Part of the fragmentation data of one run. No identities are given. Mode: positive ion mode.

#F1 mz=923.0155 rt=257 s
picco 229.923 int. 15, picco 245.937 int. 18, picco 247.929 int. 24, picco 248.915 int. 11, picco 250.913 int. 11, picco 259.937 int. 11, picco 299.924 int. 15, picco 319.931 int. 18, picco 321.929 int. 37, picco 431.947 int. 11, picco 433.942 int. 12, picco 453.951 int. 11, picco 543.962 int. 12, picco 565.963 int. 14, picco 677.975 int. 41, picco 789.991 int. 55, picco 790.995 int. 11, picco 923.008 int. 100

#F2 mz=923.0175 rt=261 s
picco 229.919 int. 22, picco 247.935 int. 37, picco 248.918 int. 31, picco 250.912 int. 18, picco 299.929 int. 26, picco 319.930 int. 26, picco 321.932 int. 65, picco 339.939 int. 14, picco 341.935 int. 14, picco 451.954 int. 17, picco 453.943 int. 16, picco 545.946 int. 14, picco 565.969 int. 26, picco 677.978 int. 41, picco 678.978 int. 13, picco 789.990 int. 72, picco 790.999 int. 14, picco 923.011 int. 100

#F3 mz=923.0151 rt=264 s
picco 229.918 int. 21, picco 247.932 int. 57, picco 248.917 int. 16, picco 250.910 int. 39, picco 299.930 int. 20, picco 319.932 int. 23, picco 320.924 int. 12, picco 321.928 int. 53, picco 339.938 int. 19, picco 342.922 int. 12, picco 433.941 int. 21, picco 453.948 int. 16, picco 545.958 int. 12, picco 565.966 int. 28, picco 677.976 int. 57, picco 789.987 int. 67, picco 790.991 int. 17, picco 923.011 int. 100

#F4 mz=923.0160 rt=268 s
picco 227.926 int. 16, picco 229.921 int. 23, picco 246.922 int. 13, picco 247.931 int. 52, picco 248.913 int. 16, picco 250.912 int. 34, picco 299.926 int. 15, picco 319.939 int. 26, picco 320.918 int. 12, picco 321.927 int. 51, picco 339.938 int. 16, picco 431.948 int. 13, picco 433.940 int. 17, picco 453.952 int. 13, picco 565.957 int. 25, picco 677.973 int. 61, picco 789.989 int. 77, picco 923.013 int. 100

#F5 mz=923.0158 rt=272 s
picco 229.922 int. 26, picco 247.931 int. 34, picco 248.918 int. 13, picco 250.912 int. 24, picco 299.927 int. 33, picco 319.931 int. 37, picco 321.932 int. 49, picco 339.944 int. 19, picco 342.923 int. 13, picco 431.948 int. 13, picco 433.941 int. 23, picco 451.951 int. 16, picco 453.949 int. 16, picco 565.961 int. 24, picco 677.973 int. 53, picco 789.986 int. 71, picco 790.994 int. 13, picco 923.008 int. 100

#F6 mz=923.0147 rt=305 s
picco 229.920 int. 15, picco 245.937 int. 21, picco 247.930 int. 33, picco 248.915 int. 16, picco 250.913 int. 26, picco 299.930 int. 12, picco 319.933 int. 33, picco 321.930 int. 61, picco 339.942 int. 11, picco 342.922 int. 10, picco 433.938 int. 10, picco 451.956 int. 11, picco 453.949 int. 13, picco 565.964 int. 23, picco 677.974 int. 48, picco 678.974 int. 14, picco 789.988 int. 64, picco 923.012 int. 100

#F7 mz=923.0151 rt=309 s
picco 245.941 int. 14, picco 247.934 int. 34, picco 248.914 int. 17, picco 250.911 int. 26, picco 291.942 int. 15, picco 299.930 int. 13, picco 317.937 int. 13, picco 319.936 int. 26, picco 321.931 int. 54, picco 431.958 int. 12, picco 433.940 int. 12, picco 453.947 int. 19, picco 545.947 int. 12, picco 565.959 int. 30, picco 677.975 int. 59, picco 789.991 int. 70, picco 791.002 int. 12, picco 923.014 int. 100

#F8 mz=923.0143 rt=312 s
picco 229.921 int. 22, picco 245.935 int. 13, picco 247.930 int. 25, picco 248.919 int. 13, picco 250.910 int. 29, picco 299.923 int. 10, picco 319.936 int. 27, picco 321.929 int. 50, picco 341.931 int. 10, picco 431.948 int. 10, picco 451.947 int. 16, picco 453.952 int. 15, picco 545.964 int. 14, picco 565.962 int. 26, picco 657.965 int. 12, picco 677.978 int. 47, picco 789.991 int. 66, picco 923.014 int. 100

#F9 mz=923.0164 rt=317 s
picco 229.921 int. 22, picco 245.935 int. 12, picco 247.933 int. 31, picco 248.914 int. 18, picco 250.914 int. 23, picco 299.924 int. 14, picco 319.933 int. 30, picco 320.915 int. 16, picco 321.928 int. 56, picco 339.938 int. 15, picco 342.918 int. 20, picco 433.935 int. 15, picco 451.958 int. 14, picco 565.960 int. 28, picco 677.979 int. 36, picco 678.982 int. 13, picco 789.991 int. 54, picco 923.010 int. 100

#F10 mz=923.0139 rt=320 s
picco 229.920 int. 22, picco 245.937 int. 32, picco 247.931 int. 36, picco 248.917 int. 12, picco 250.912 int. 28, picco 319.934 int. 20, picco 321.930 int. 48, picco 337.947 int. 12, picco 339.942 int. 13, picco 342.922 int. 13, picco 433.941 int. 19, picco 453.944 int. 22, picco 545.949 int. 13, picco 565.960 int. 30, picco 677.975 int. 49, picco 789.989 int. 80, picco 790.993 int. 15, picco 923.011 int. 100

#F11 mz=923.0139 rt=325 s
picco 229.919 int. 11, picco 245.939 int. 23, picco 247.933 int. 37, picco 248.913 int. 15, picco 250.910 int. 16, picco 299.922 int. 14, picco 319.936 int. 21, picco 321.932 int. 46, picco 339.938 int. 16, picco 433.940 int. 11, picco 451.953 int. 15, picco 453.946 int. 13, picco 565.958 int. 29, picco 677.976 int. 35, picco 678.981 int. 11, picco 789.988 int. 65, picco 791.000 int. 13, picco 923.012 int. 100

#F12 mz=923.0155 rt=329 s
picco 229.916 int. 23, picco 245.935 int. 11, picco 246.917 int. 13, picco 247.931 int. 32, picco 248.915 int. 11, picco 250.909 int. 16, picco 299.927 int. 16, picco 319.931 int. 18, picco 321.931 int. 47, picco 339.933 int. 12, picco 342.925 int. 11, picco 433.934 int. 12, picco 545.959 int. 14, picco 565.958 int. 22, picco 677.974 int. 46, picco 789.990 int. 54, picco 790.984 int. 12, picco 923.012 int. 100

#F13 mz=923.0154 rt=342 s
picco 229.922 int. 23, picco 245.939 int. 18, picco 247.932 int. 27, picco 250.912 int. 23, picco 265.944 int. 10, picco 299.928 int. 16, picco 319.935 int. 28, picco 320.923 int. 14, picco 321.932 int. 59, picco 339.942 int. 16, picco 342.919 int. 12, picco 453.954 int. 13, picco 543.968 int. 12, picco 565.959 int. 27, picco 677.978 int. 44, picco 789.989 int. 62, picco 790.988 int. 17, picco 923.015 int. 100

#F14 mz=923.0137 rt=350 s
picco 229.916 int. 19, picco 246.914 int. 12, picco 247.933 int. 35, picco 250.911 int. 29, picco 299.932 int. 11, picco 319.931 int. 22, picco 320.917 int. 17, picco 321.927 int. 39, picco 339.936 int. 19, picco 341.932 int. 11, picco 342.927 int. 15, picco 431.943 int. 16, picco 565.960 int. 21, picco 677.976 int. 39, picco 678.980 int. 16, picco 789.990 int. 73, picco 790.992 int. 12, picco 923.011 int. 100

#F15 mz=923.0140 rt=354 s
picco 229.921 int. 16, picco 245.938 int. 15, picco 247.928 int. 24, picco 248.919 int. 14, picco 250.912 int. 28, picco 259.932 int. 11, picco 299.930 int. 13, picco 319.932 int. 14, picco 320.917 int. 15, picco 321.928 int. 41, picco 339.943 int. 12, picco 342.918 int. 13, picco 433.943 int. 13, picco 565.963 int. 23, picco 677.977 int. 43, picco 789.988 int. 73, picco 790.986 int. 10, picco 923.010 int. 100

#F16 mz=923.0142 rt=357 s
picco 229.917 int. 17, picco 236.959 int. 19, picco 247.932 int. 61, picco 248.915 int. 17, picco 250.913 int. 15, picco 299.931 int. 25, picco 319.935 int. 37, picco 321.930 int. 40, picco 341.935 int. 14, picco 342.924 int. 17, picco 431.945 int. 21, picco 433.946 int. 15, picco 453.949 int. 21, picco 565.960 int. 28, picco 677.979 int. 61, picco 789.992 int. 75, picco 790.994 int. 19, picco 923.013 int. 100

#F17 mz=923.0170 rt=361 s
picco 229.920 int. 14, picco 246.917 int. 15, picco 247.932 int. 31, picco 250.913 int. 25, picco 299.924 int. 19, picco 319.931 int. 22, picco 321.930 int. 73, picco 339.939 int. 17, picco 341.938 int. 14, picco 431.943 int. 13, picco 433.941 int. 12, picco 451.947 int. 11, picco 565.964 int. 40, picco 657.968 int. 12, picco 677.972 int. 47, picco 678.964 int. 12, picco 789.989 int. 61, picco 923.011 int. 100

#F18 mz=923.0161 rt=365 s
picco 229.921 int. 20, picco 245.935 int. 14, picco 247.931 int. 43, picco 248.913 int. 11, picco 250.912 int. 23, picco 299.924 int. 13, picco 319.934 int. 28, picco 320.912 int. 11, picco 321.929 int. 49, picco 341.936 int. 16, picco 451.957 int. 11, picco 453.946 int. 14, picco 543.960 int. 12, picco 565.969 int. 30, picco 677.976 int. 51, picco 789.988 int. 53, picco 790.987 int. 15, picco 923.015 int. 100

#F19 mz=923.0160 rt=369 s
picco 229.920 int. 19, picco 247.929 int. 32, picco 248.918 int. 24, picco 250.913 int. 23, picco 268.924 int. 12, picco 299.925 int. 12, picco 319.930 int. 34, picco 320.911 int. 15, picco 321.927 int. 39, picco 339.936 int. 12, picco 453.949 int. 19, picco 545.952 int. 15, picco 563.970 int. 11, picco 565.953 int. 16, picco 677.972 int. 38, picco 789.991 int. 57, picco 790.985 int. 13, picco 923.012 int. 100

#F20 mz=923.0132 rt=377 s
picco 175.985 int. 12, picco 229.921 int. 21, picco 236.958 int. 15, picco 245.933 int. 18, picco 246.921 int. 17, picco 247.934 int. 27, picco 250.911 int. 30, picco 299.927 int. 17, picco 319.935 int. 40, picco 320.917 int. 12, picco 321.929 int. 55, picco 339.941 int. 12, picco 433.948 int. 15, picco 565.962 int. 25, picco 677.976 int. 44, picco 789.990 int. 55, picco 790.991 int. 28, picco 923.010 int. 100

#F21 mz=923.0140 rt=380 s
picco 229.918 int. 17, picco 245.933 int. 14, picco 247.930 int. 25, picco 249.918 int. 12, picco 250.912 int. 22, picco 299.924 int. 14, picco 319.929 int. 24, picco 320.920 int. 11, picco 321.929 int. 47, picco 339.940 int. 13, picco 341.940 int. 13, picco 431.952 int. 12, picco 433.948 int. 14, picco 453.951 int. 13, picco 565.955 int. 12, picco 677.975 int. 59, picco 789.990 int. 62, picco 923.012 int. 100

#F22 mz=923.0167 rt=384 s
picco 229.921 int. 34, picco 246.918 int. 15, picco 247.932 int. 49, picco 248.915 int. 26, picco 250.912 int. 30, picco 256.962 int. 15, picco 299.928 int. 24, picco 319.935 int. 28, picco 321.929 int. 43, picco 339.937 int. 19, picco 433.948 int. 19, picco 453.945 int. 14, picco 565.956 int. 33, picco 677.974 int. 44, picco 678.975 int. 18, picco 789.987 int. 65, picco 790.981 int. 17, picco 923.011 int. 100

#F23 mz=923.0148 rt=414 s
picco 229.921 int. 22, picco 247.935 int. 28, picco 248.916 int. 17, picco 299.927 int. 20, picco 319.933 int. 41, picco 321.929 int. 42, picco 339.941 int. 19, picco 341.303 int. 18, picco 415.238 int. 13, picco 433.242 int. 38, picco 433.938 int. 15, picco 453.945 int. 14, picco 489.263 int. 14, picco 565.961 int. 29, picco 677.975 int. 77, picco 678.970 int. 16, picco 789.988 int. 90, picco 923.018 int. 100

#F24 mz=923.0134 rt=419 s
picco 229.919 int. 24, picco 245.935 int. 17, picco 247.935 int. 34, picco 248.919 int. 22, picco 250.912 int. 21, picco 299.931 int. 19, picco 319.930 int. 28, picco 320.915 int. 14, picco 321.927 int. 43, picco 411.941 int. 15, picco 451.950 int. 15, picco 453.945 int. 17, picco 563.966 int. 15, picco 677.973 int. 39, picco 789.991 int. 85, picco 923.020 int. 100

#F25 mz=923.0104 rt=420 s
picco 229.926 int. 23, picco 236.959 int. 19, picco 245.935 int. 17, picco 247.930 int. 40, picco 248.913 int. 22, picco 250.915 int. 19, picco 299.929 int. 19, picco 319.932 int. 28, picco 321.930 int. 84, picco 342.919 int. 19, picco 431.942 int. 19, picco 453.943 int. 30, picco 545.961 int. 20, picco 677.976 int. 74, picco 789.992 int. 99, picco 790.995 int. 34, picco 923.015 int. 100

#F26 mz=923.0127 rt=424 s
picco 229.924 int. 12, picco 247.933 int. 22, picco 248.920 int. 14, picco 250.912 int. 17, picco 259.932 int. 12, picco 299.933 int. 15, picco 319.932 int. 23, picco 320.921 int. 15, picco 321.930 int. 56, picco 339.942 int. 12, picco 431.935 int. 12, picco 433.943 int. 14, picco 451.956 int. 12, picco 565.964 int. 36, picco 677.977 int. 42, picco 789.993 int. 67, picco 790.999 int. 19, picco 923.018 int. 100

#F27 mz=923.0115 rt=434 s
picco 229.918 int. 21, picco 245.935 int. 23, picco 247.933 int. 21, picco 248.913 int. 20, picco 299.931 int. 25, picco 319.931 int. 43, picco 320.909 int. 21, picco 321.930 int. 61, picco 342.909 int. 21, picco 453.948 int. 25, picco 677.979 int. 36, picco 789.988 int. 88, picco 790.996 int. 30, picco 923.011 int. 100

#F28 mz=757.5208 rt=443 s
picco 756.526 int. 6, picco 757.520 int. 100, picco 758.018 int. 74

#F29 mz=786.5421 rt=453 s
picco 786.033 int. 5, picco 786.540 int. 100

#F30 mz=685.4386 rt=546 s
picco 685.437 int. 100

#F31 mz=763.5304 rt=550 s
picco 257.082 int. 9, picco 272.102 int. 9, picco 325.141 int. 4, picco 340.162 int. 3, picco 461.263 int. 4, picco 763.530 int. 100

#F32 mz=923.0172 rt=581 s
picco 229.921 int. 11, picco 245.933 int. 11, picco 247.932 int. 37, picco 250.912 int. 18, picco 299.926 int. 12, picco 319.928 int. 18, picco 321.928 int. 74, picco 339.940 int. 12, picco 342.913 int. 10, picco 431.949 int. 11, picco 433.944 int. 12, picco 451.955 int. 10, picco 453.950 int. 20, picco 565.965 int. 23, picco 657.963 int. 10, picco 677.971 int. 34, picco 789.992 int. 50, picco 923.011 int. 100

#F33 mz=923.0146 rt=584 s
picco 229.921 int. 12, picco 247.934 int. 41, picco 248.916 int. 11, picco 249.922 int. 10, picco 250.907 int. 15, picco 299.926 int. 15, picco 319.936 int. 20, picco 320.917 int. 20, picco 321.928 int. 40, picco 431.944 int. 13, picco 433.942 int. 19, picco 451.956 int. 22, picco 453.941 int. 13, picco 565.961 int. 25, picco 677.975 int. 30, picco 789.992 int. 70, picco 790.985 int. 16, picco 923.012 int. 100

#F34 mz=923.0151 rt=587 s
picco 229.918 int. 20, picco 245.932 int. 10, picco 247.931 int. 37, picco 248.912 int. 15, picco 250.912 int. 25, picco 299.928 int. 23, picco 319.934 int. 17, picco 320.921 int. 11, picco 321.929 int. 68, picco 433.940 int. 13, picco 453.950 int. 21, picco 454.926 int. 12, picco 565.960 int. 27, picco 655.978 int. 10, picco 657.969 int. 12, picco 677.974 int. 41, picco 789.989 int. 68, picco 923.009 int. 100

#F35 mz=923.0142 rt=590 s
picco 229.918 int. 16, picco 245.936 int. 10, picco 247.931 int. 33, picco 248.915 int. 18, picco 250.909 int. 21, picco 299.931 int. 15, picco 317.940 int. 12, picco 319.934 int. 22, picco 321.927 int. 54, picco 431.944 int. 10, picco 433.942 int. 11, picco 453.949 int. 15, picco 565.963 int. 26, picco 677.978 int. 45, picco 678.967 int. 13, picco 789.989 int. 66, picco 790.993 int. 10, picco 923.012 int. 100

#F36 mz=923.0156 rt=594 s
picco 229.920 int. 18, picco 245.935 int. 12, picco 247.933 int. 33, picco 248.916 int. 19, picco 250.912 int. 25, picco 299.926 int. 15, picco 319.934 int. 23, picco 320.919 int. 10, picco 321.928 int. 68, picco 339.942 int. 12, picco 433.945 int. 14, picco 453.944 int. 10, picco 545.958 int. 11, picco 565.964 int. 24, picco 677.976 int. 59, picco 789.989 int. 77, picco 790.991 int. 10, picco 923.012 int. 100

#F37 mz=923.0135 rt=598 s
picco 229.918 int. 18, picco 245.935 int. 13, picco 247.931 int. 35, picco 248.916 int. 12, picco 250.913 int. 29, picco 259.936 int. 11, picco 299.929 int. 14, picco 319.931 int. 28, picco 321.928 int. 48, picco 411.948 int. 10, picco 433.945 int. 11, picco 453.943 int. 11, picco 565.957 int. 26, picco 677.975 int. 61, picco 678.969 int. 10, picco 789.989 int. 75, picco 790.996 int. 11, picco 923.012 int. 100

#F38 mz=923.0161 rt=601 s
picco 229.922 int. 17, picco 236.959 int. 10, picco 245.940 int. 13, picco 247.932 int. 42, picco 248.917 int. 19, picco 250.912 int. 21, picco 299.927 int. 22, picco 319.934 int. 18, picco 321.931 int. 40, picco 342.922 int. 12, picco 433.942 int. 12, picco 451.955 int. 10, picco 453.948 int. 15, picco 565.962 int. 22, picco 677.982 int. 41, picco 789.996 int. 54, picco 790.991 int. 11, picco 923.016 int. 100

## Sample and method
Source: Pseudoalteromonas
Mass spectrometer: micrOTOF-Q II
Collection: Technical University of Denmark
Data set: Large Pseudoalteromonas v1
